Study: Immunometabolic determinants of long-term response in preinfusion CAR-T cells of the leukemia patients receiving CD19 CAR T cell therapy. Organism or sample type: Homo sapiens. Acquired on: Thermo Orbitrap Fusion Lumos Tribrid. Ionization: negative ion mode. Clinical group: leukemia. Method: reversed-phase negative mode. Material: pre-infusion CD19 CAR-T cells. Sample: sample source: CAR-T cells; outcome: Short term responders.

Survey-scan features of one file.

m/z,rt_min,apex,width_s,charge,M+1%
523.041,9.29,4.5e4,10,-,-
453.036,9.29,4.5e4,4,-,-
264.161,9.30,2.2e5,12,-,-
832.606,9.30,7.3e4,3,-,-
665.043,9.30,6.5e4,14,-,-
549.000,9.30,6.3e4,26,-,-
243.197,9.30,5.2e4,2,-,-
715.040,9.30,4.6e4,7,-,-
202.074,9.32,4.7e4,3,-,-
808.286,9.36,1.5e5,9,-,-
202.992,9.36,6.3e4,10,-,-
463.040,9.36,4.7e4,33,-,-
249.150,9.37,9.1e4,2,-,-
319.020,9.37,5.4e4,46,-,-
146.923,9.38,5.7e4,2,-,-
711.029,9.39,4.9e4,27,-,-
202.121,9.40,6.0e4,6,-,-
581.006,9.40,5.2e4,4,-,-
236.996,9.42,6.6e4,15,-,-
746.515,9.42,6.5e4,5,-,-
433.030,9.42,6.0e4,34,-,-
477.037,9.42,5.8e4,34,-,-
747.045,9.42,5.3e4,7,-,-
609.019,9.42,5.0e4,7,-,-
441.037,9.42,4.9e4,8,-,-
306.983,9.42,4.7e4,11,-,-
202.049,9.46,2.4e5,7,-,-
607.022,9.46,6.1e4,25,-,-
693.038,9.47,6.7e4,22,-,-
309.146,9.47,5.1e4,5,-,-
270.982,9.47,5.0e4,30,-,-
715.040,9.47,4.7e4,10,-,-
643.042,9.48,5.5e4,12,-,-
255.027,9.48,4.8e4,11,-,-
234.984,9.48,4.8e4,4,-,-
460.987,9.48,4.6e4,17,-,-
808.313,9.49,1.7e5,11,-,-
591.029,9.49,6.5e4,17,-,-
827.567,9.49,6.4e4,7,-,-
549.038,9.49,5.7e4,40,-,-
201.000,9.49,5.6e4,9,-,-
409.030,9.51,4.7e4,7,-,-
603.009,9.51,4.6e4,8,-,-
697.048,9.54,6.8e4,5,-,-
665.043,9.54,6.7e4,12,-,-
560.999,9.54,6.6e4,5,-,-
595.023,9.54,6.1e4,21,-,-
528.993,9.54,5.3e4,13,-,-
429.037,9.54,5.3e4,59,-,-
683.033,9.54,5.2e4,12,-,-
675.048,9.54,5.2e4,8,-,-
195.045,9.54,5.0e4,49,-,-
599.036,9.54,4.9e4,18,-,-
538.996,9.54,4.8e4,31,-,-
178.291,9.54,4.8e4,3,-,-
494.990,9.54,4.7e4,9,-,-
414.985,9.54,4.6e4,30,-,-
617.025,9.54,4.4e4,20,-,-
254.988,9.55,5.3e4,24,-,-
489.037,9.55,5.3e4,5,-,-
261.016,9.55,5.3e4,13,-,-
792.533,9.55,5.1e4,5,-,-
367.198,9.55,4.6e4,5,-,-
202.032,9.56,1.8e5,3,-,-
202.112,9.56,1.1e5,7,-,-
391.020,9.56,5.3e4,28,-,-
258.982,9.56,5.3e4,40,-,-
294.982,9.57,4.8e4,6,-,-
292.986,9.58,5.1e4,61,-,-
230.988,9.61,7.6e4,31,-,-
378.984,9.61,5.1e4,24,-,-
306.983,9.61,4.6e4,6,-,-
572.999,9.62,5.0e4,21,-,-
808.286,9.63,1.1e5,7,-,-
194.907,9.63,6.3e4,11,-,-
647.052,9.63,5.9e4,13,-,-
236.980,9.63,5.0e4,11,-,-
605.006,9.63,5.0e4,16,-,-
693.038,9.63,4.6e4,6,-,-
202.052,9.65,3.4e5,6,-,-
202.102,9.65,3.3e5,5,-,-
202.473,9.65,3.2e5,5,-,-
261.016,9.65,4.8e4,8,-,-
201.687,9.66,1.7e5,7,-,-
118.927,9.69,2.1e5,83,-,-
216.854,9.69,1.8e5,56,1,23
202.115,9.69,1.3e5,11,-,-
229.998,9.69,5.4e4,52,-,-
647.016,9.69,4.7e4,6,-,-
234.984,9.69,4.5e4,35,-,-
116.932,9.69,5.3e4,6,-,-
351.120,9.71,6.7e4,2,-,-
202.109,9.72,1.2e5,9,-,-
317.024,9.75,4.6e4,11,-,-
201.686,9.79,2.8e5,2,-,-
202.106,9.79,2.2e5,5,-,-
201.352,9.79,1.5e5,3,-,-
202.810,9.79,1.4e5,3,-,-
202.992,9.79,5.3e4,43,-,-
808.286,9.80,9.3e4,6,-,-
310.978,9.80,5.2e4,15,-,-
202.099,9.81,2.5e5,5,-,-
202.055,9.82,2.6e5,16,-,-
829.579,9.82,6.3e4,5,-,-
651.027,9.82,5.9e4,3,-,-
281.004,9.82,5.7e4,33,-,-
766.540,9.82,5.5e4,5,-,-
742.540,9.82,4.7e4,5,-,-
201.683,9.83,2.2e5,4,-,-
201.908,9.83,5.9e4,5,-,-
254.987,9.83,4.6e4,3,-,-
312.172,9.88,1.4e5,22,-,-
230.988,9.88,5.1e4,32,-,-
409.030,9.93,5.3e4,9,-,-
236.980,9.93,4.4e4,24,-,-
202.102,9.99,1.9e5,2,-,-
202.041,9.99,1.2e5,7,-,-
563.034,9.99,5.7e4,3,-,-
219.006,9.99,4.4e4,15,-,-
202.106,10.00,2.5e5,2,-,-
201.682,10.00,2.4e5,6,-,-
201.352,10.00,1.6e5,6,-,-
116.933,10.00,7.6e4,16,-,-
200.860,10.02,7.0e4,42,-,-
539.035,10.02,4.4e4,22,-,-
101.934,10.04,2.7e5,40,-,-
202.001,10.04,1.5e5,3,-,-
201.686,10.07,3.0e5,6,-,-
202.471,10.07,9.7e4,6,-,-
202.476,10.08,1.5e5,8,-,-
221.004,10.08,4.7e4,71,-,-
409.030,10.08,4.6e4,8,-,-
248.974,10.10,3.5e5,14,-,-
460.987,10.10,5.6e4,18,-,-
683.033,10.10,5.2e4,14,-,-
392.981,10.10,4.8e4,29,-,-
368.980,10.10,4.7e4,25,-,-
134.895,10.11,3.4e5,3,-,-
202.112,10.11,2.4e5,4,-,-
202.105,10.11,2.2e5,5,-,-
201.352,10.11,2.2e5,2,-,-
136.892,10.11,9.6e4,4,-,-
178.293,10.11,7.5e4,6,-,-
562.996,10.11,4.5e4,11,-,-
202.055,10.17,2.3e5,8,-,-
202.039,10.19,7.7e4,5,-,-
230.989,10.19,4.4e4,5,-,-
145.924,10.23,3.6e5,125,1,11
116.921,10.23,3.5e5,94,1,9
429.196,10.23,2.6e5,3,1,25
114.934,10.23,2.5e5,66,-,-
117.919,10.23,1.1e5,74,-,-
102.932,10.23,1.1e5,79,-,-
128.929,10.23,1.0e5,137,-,-
722.515,10.23,6.9e4,7,-,-
293.180,10.23,6.9e4,12,-,-
116.932,10.23,4.9e4,11,-,-
116.933,10.23,4.8e4,12,-,-
173.046,10.24,5.5e4,3,-,-
136.892,10.26,3.2e5,6,-,-
118.924,10.26,1.2e5,6,-,-
135.895,10.26,1.1e5,5,-,-
202.028,10.27,6.1e4,6,-,-
202.106,10.30,1.4e5,5,-,-
201.352,10.31,1.7e5,6,-,-
202.809,10.31,1.6e5,6,-,-
202.115,10.31,9.4e4,8,-,-
561.019,10.31,5.7e4,14,-,-
234.984,10.31,4.5e4,17,-,-
231.932,10.32,3.3e5,3,-,-
202.102,10.32,2.5e5,3,-,-
202.472,10.32,1.9e5,6,-,-
808.286,10.32,1.4e5,23,-,-
202.120,10.32,1.3e5,3,-,-
543.028,10.32,7.2e4,6,-,-
483.028,10.32,6.5e4,4,-,-
297.017,10.32,5.7e4,12,-,-
591.029,10.32,5.6e4,10,-,-
499.041,10.32,5.0e4,10,-,-
443.034,10.32,4.9e4,10,-,-
477.037,10.32,4.5e4,7,-,-
474.984,10.32,4.5e4,6,-,-
454.978,10.32,4.5e4,7,-,-
182.985,10.35,6.4e4,4,-,-
343.141,10.35,4.5e4,10,-,-
229.998,10.40,4.5e4,8,-,-
599.015,10.40,4.5e4,6,-,-
224.999,10.42,4.6e4,31,-,-
292.986,10.43,5.6e4,19,-,-
178.292,10.44,8.7e4,6,-,-
711.029,10.44,4.9e4,6,-,-
270.982,10.44,4.7e4,15,-,-
224.996,10.44,4.4e4,12,-,-
202.029,10.46,2.6e5,3,-,-
202.109,10.46,2.3e5,5,-,-
202.122,10.46,8.1e4,7,-,-
135.007,10.46,4.5e4,10,-,-
202.045,10.50,7.6e4,3,-,-
161.914,10.51,5.0e4,18,-,-
645.021,10.51,4.5e4,5,-,-
202.106,10.54,2.4e5,4,-,-
808.314,10.54,2.2e5,2,-,-
201.999,10.54,1.9e5,8,-,-
184.917,10.54,6.0e4,5,-,-
433.029,10.54,5.0e4,15,-,-
569.024,10.57,2.1e5,20,-,-
601.031,10.57,1.8e5,23,-,-
579.029,10.57,1.7e5,19,-,-
583.041,10.57,1.4e5,7,-,-
409.011,10.57,9.9e4,19,-,-
491.015,10.57,9.9e4,20,-,-
693.038,10.57,8.6e4,18,-,-
565.050,10.57,7.9e4,22,-,-
549.039,10.57,6.2e4,22,-,-
370.978,10.57,5.1e4,14,-,-
483.009,10.58,2.7e5,15,-,-
537.018,10.58,2.7e5,19,-,-
523.003,10.58,2.5e5,21,-,-
533.006,10.58,2.4e5,23,-,-
406.996,10.58,2.2e5,30,-,-
555.008,10.58,2.2e5,30,-,-
430.996,10.58,2.0e5,30,-,-
202.112,10.58,1.9e5,6,-,-
413.005,10.58,1.9e5,31,-,-
802.563,10.58,1.9e5,3,-,-
587.015,10.58,1.8e5,20,-,-
183.992,10.58,1.8e5,102,-,-
535.022,10.58,1.7e5,21,-,-
466.997,10.58,1.7e5,12,-,-
619.021,10.58,1.7e5,7,-,-
485.006,10.58,1.7e5,20,-,-
166.994,10.58,1.5e5,41,-,-
549.018,10.58,1.5e5,15,-,-
457.012,10.58,1.4e5,27,-,-
633.037,10.58,1.4e5,5,-,-
469.012,10.58,1.4e5,4,-,-
517.012,10.58,1.4e5,18,-,-
446.990,10.58,1.3e5,15,-,-
449.024,10.58,1.3e5,19,-,-
545.006,10.58,1.2e5,20,-,-
525.019,10.58,1.2e5,16,-,-
429.018,10.58,1.2e5,4,-,-
501.018,10.58,1.1e5,2,-,-
325.010,10.58,1.1e5,5,-,-
611.035,10.58,1.1e5,33,-,-
557.026,10.58,1.1e5,17,-,-
609.019,10.58,1.0e5,5,-,-
625.014,10.58,1.0e5,6,-,-
422.990,10.58,1.0e5,5,-,-
683.034,10.58,1.0e5,19,-,-
665.043,10.58,1.0e5,4,-,-
607.023,10.58,1.0e5,3,-,-
286.995,10.58,9.9e4,37,-,-
541.032,10.58,9.7e4,3,-,-
711.028,10.58,9.6e4,24,-,-
337.030,10.58,9.5e4,19,-,-
563.035,10.58,9.3e4,10,-,-
494.991,10.58,9.0e4,20,-,-
527.035,10.58,9.0e4,21,-,-
675.047,10.58,8.3e4,7,-,-
254.988,10.58,8.2e4,33,-,-
266.989,10.58,8.1e4,4,-,-
617.026,10.58,8.1e4,20,-,-
507.028,10.58,7.7e4,19,-,-
258.982,10.58,7.7e4,41,-,-
460.987,10.58,7.5e4,10,-,-
539.035,10.58,7.5e4,14,-,-
729.021,10.58,7.5e4,7,-,-
438.984,10.58,7.5e4,32,-,-
715.040,10.58,7.1e4,8,-,-
431.033,10.58,6.9e4,22,-,-
353.024,10.58,6.9e4,28,-,-
191.108,10.58,6.8e4,22,-,-
559.003,10.58,6.6e4,10,-,-
135.006,10.58,6.5e4,5,-,-
411.027,10.58,6.4e4,9,-,-
483.027,10.58,5.9e4,11,-,-
498.984,10.58,5.9e4,16,-,-
499.041,10.58,5.9e4,9,-,-
597.056,10.58,5.7e4,6,-,-
401.043,10.58,5.7e4,11,-,-
344.981,10.58,5.7e4,20,-,-
199.020,10.58,5.6e4,6,-,-
343.020,10.58,5.5e4,10,-,-
134.922,10.58,5.5e4,57,-,-
263.013,10.58,5.3e4,6,-,-
443.034,10.58,5.2e4,5,-,-
505.031,10.58,5.0e4,4,-,-
270.982,10.58,4.8e4,5,-,-
194.907,10.59,2.0e5,3,-,-
182.985,10.61,7.3e4,5,-,-
627.030,10.61,5.7e4,5,-,-
277.010,10.61,4.9e4,4,-,-
114.934,10.62,2.1e5,32,-,-
142.929,10.64,1.4e5,98,-,-
647.016,10.64,1.2e5,39,-,-
647.052,10.64,8.5e4,22,-,-
368.980,10.64,7.5e4,22,-,-
253.011,10.64,7.2e4,16,-,-
317.024,10.64,6.0e4,13,-,-
319.020,10.64,4.7e4,23,-,-
319.039,10.64,4.5e4,4,-,-
202.045,10.65,3.3e5,7,-,-
101.934,10.65,2.9e5,30,-,-
133.924,10.65,2.1e5,115,-,-
201.072,10.65,1.4e5,3,-,-
130.929,10.65,8.4e4,87,-,-
369.036,10.65,7.9e4,17,-,-
175.000,10.65,6.6e4,11,-,-
201.352,10.66,2.0e5,3,-,-
194.907,10.66,1.7e5,3,-,-
216.854,10.66,1.7e5,27,-,-
146.922,10.66,9.2e4,86,-,-
265.011,10.66,6.7e4,26,-,-
363.027,10.66,4.4e4,4,-,-
804.576,10.67,1.1e5,6,-,-
402.984,10.67,1.0e5,35,-,-
567.029,10.67,9.0e4,31,-,-
581.025,10.67,8.6e4,20,-,-
615.047,10.67,8.1e4,24,-,-
553.032,10.67,5.7e4,3,-,-
389.024,10.67,5.0e4,5,-,-
733.033,10.67,5.0e4,5,-,-
443.033,10.67,4.8e4,6,-,-
476.980,10.67,4.8e4,7,-,-
306.983,10.67,4.7e4,8,-,-
802.562,10.68,1.5e5,4,-,-
661.032,10.68,1.1e5,18,-,-
545.026,10.68,8.8e4,49,-,-
343.021,10.68,5.3e4,11,-,-
282.982,10.68,5.2e4,28,-,-
808.313,10.69,2.1e5,6,-,-
565.012,10.69,2.0e5,23,-,-
490.996,10.69,2.0e5,27,-,-
597.019,10.69,1.9e5,20,-,-
521.006,10.69,1.4e5,42,-,-
434.990,10.69,1.4e5,32,-,-
113.926,10.69,1.3e5,136,-,-
454.996,10.69,1.3e5,20,-,-
477.018,10.69,1.3e5,37,-,-
527.015,10.69,1.2e5,32,-,-
585.019,10.69,1.1e5,32,-,-
407.014,10.69,1.1e5,26,-,-
116.996,10.69,1.0e5,22,-,-
561.000,10.69,8.7e4,29,-,-
202.119,10.69,8.7e4,4,-,-
223.020,10.69,8.7e4,72,-,-
521.025,10.69,8.3e4,19,-,-
178.994,10.69,7.9e4,20,-,-
591.029,10.69,7.9e4,17,-,-
232.985,10.69,7.6e4,31,-,-
379.021,10.69,6.6e4,34,-,-
627.009,10.69,6.5e4,8,-,-
428.981,10.69,6.4e4,28,-,-
429.037,10.69,6.1e4,4,-,-
285.017,10.69,5.9e4,22,-,-
454.978,10.69,5.4e4,25,-,-
462.985,10.69,5.3e4,13,-,-
331.021,10.69,4.4e4,5,-,-
729.021,10.70,6.0e4,5,-,-
294.983,10.70,5.0e4,26,-,-
202.037,10.73,1.9e5,10,-,-
194.907,10.73,1.4e5,8,-,-
343.141,10.73,1.2e5,8,-,-
202.074,10.73,5.3e4,36,-,-
187.942,10.73,5.2e4,3,-,-
174.999,10.73,4.9e4,6,-,-
201.683,10.74,3.4e5,7,-,-
501.000,10.74,2.3e5,27,-,-
503.016,10.74,2.1e5,27,-,-
202.049,10.74,2.0e5,4,-,-
456.993,10.74,1.9e5,19,-,-
629.025,10.74,1.9e5,12,-,-
550.997,10.74,1.7e5,20,-,-
583.003,10.74,1.6e5,13,-,-
201.999,10.74,1.5e5,5,-,-
679.023,10.74,1.5e5,4,-,-
531.009,10.74,1.5e5,26,-,-
577.012,10.74,1.1e5,15,-,-
808.286,10.74,1.1e5,2,-,-
267.007,10.74,1.1e5,17,-,-
575.016,10.74,1.0e5,7,-,-
559.022,10.74,1.0e5,17,-,-
528.994,10.74,1.0e5,11,-,-
567.008,10.74,9.6e4,21,-,-
495.028,10.74,9.4e4,20,-,-
669.018,10.74,9.3e4,17,-,-
365.024,10.74,8.9e4,9,-,-
645.021,10.74,8.8e4,3,-,-
378.984,10.74,8.5e4,35,-,-
224.996,10.74,7.9e4,16,-,-
595.002,10.74,7.9e4,19,-,-
390.984,10.74,7.6e4,29,-,-
561.019,10.74,7.5e4,43,-,-
627.030,10.74,7.3e4,8,-,-
675.048,10.74,7.1e4,8,-,-
452.981,10.74,7.0e4,39,-,-
689.026,10.74,6.8e4,6,-,-
589.033,10.74,6.8e4,17,-,-
255.027,10.74,6.5e4,83,-,-
